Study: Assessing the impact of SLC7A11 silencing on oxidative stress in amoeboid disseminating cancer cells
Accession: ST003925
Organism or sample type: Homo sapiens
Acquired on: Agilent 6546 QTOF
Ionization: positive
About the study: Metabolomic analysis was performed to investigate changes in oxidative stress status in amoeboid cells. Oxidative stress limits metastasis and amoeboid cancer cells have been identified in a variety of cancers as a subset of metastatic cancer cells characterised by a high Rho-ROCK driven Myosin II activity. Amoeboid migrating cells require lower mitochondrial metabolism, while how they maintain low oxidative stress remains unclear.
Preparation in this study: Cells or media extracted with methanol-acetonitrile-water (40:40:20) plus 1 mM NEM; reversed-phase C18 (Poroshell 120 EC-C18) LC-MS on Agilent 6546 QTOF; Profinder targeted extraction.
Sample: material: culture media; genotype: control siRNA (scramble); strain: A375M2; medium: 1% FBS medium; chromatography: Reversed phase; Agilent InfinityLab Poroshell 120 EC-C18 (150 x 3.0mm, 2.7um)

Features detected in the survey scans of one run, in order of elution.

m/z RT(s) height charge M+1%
1063.215 814 9.3e3 1 78
291.111 814 9.3e3 - -
516.101 814 9.1e3 - -
669.192 814 8.3e3 - -
729.124 814 7.9e3 - -
159.088 814 7.9e3 - -
103.052 814 7.8e3 - -
214.014 814 7.7e3 - -
1091.210 814 7.5e3 - -
533.034 814 7.2e3 - -
679.143 814 6.9e3 - -
301.062 814 6.8e3 - -
513.130 814 6.6e3 - -
1426.302 814 6.6e3 - -
905.078 814 6.5e3 - -
1085.198 814 5.9e3 - -
163.004 814 5.6e3 - -
419.051 815 1.9e4 1 34
724.968 815 8.8e3 - -
217.060 815 7.8e3 - -
130.063 815 7.4e3 - -
889.114 815 7.3e3 - -
235.116 815 6.5e3 - -
238.023 815 6.2e3 - -
628.073 815 5.9e3 - -
1239.177 815 5.4e3 - -
1058.744 815 5.3e3 - -
389.107 816 3.1e4 - -
367.126 816 1.7e4 - -
687.202 817 7.3e3 - -
398.126 821 1.8e4 - -
333.246 823 2.1e4 - -
390.876 826 6.9e3 - -
266.168 829 2.6e4 - -
198.182 829 8.7e3 - -
472.216 830 9.8e3 - -
226.175 830 5.2e3 - -
488.290 834 8.3e3 - -
471.212 836 3.4e4 - -
471.176 836 3.3e4 1 27
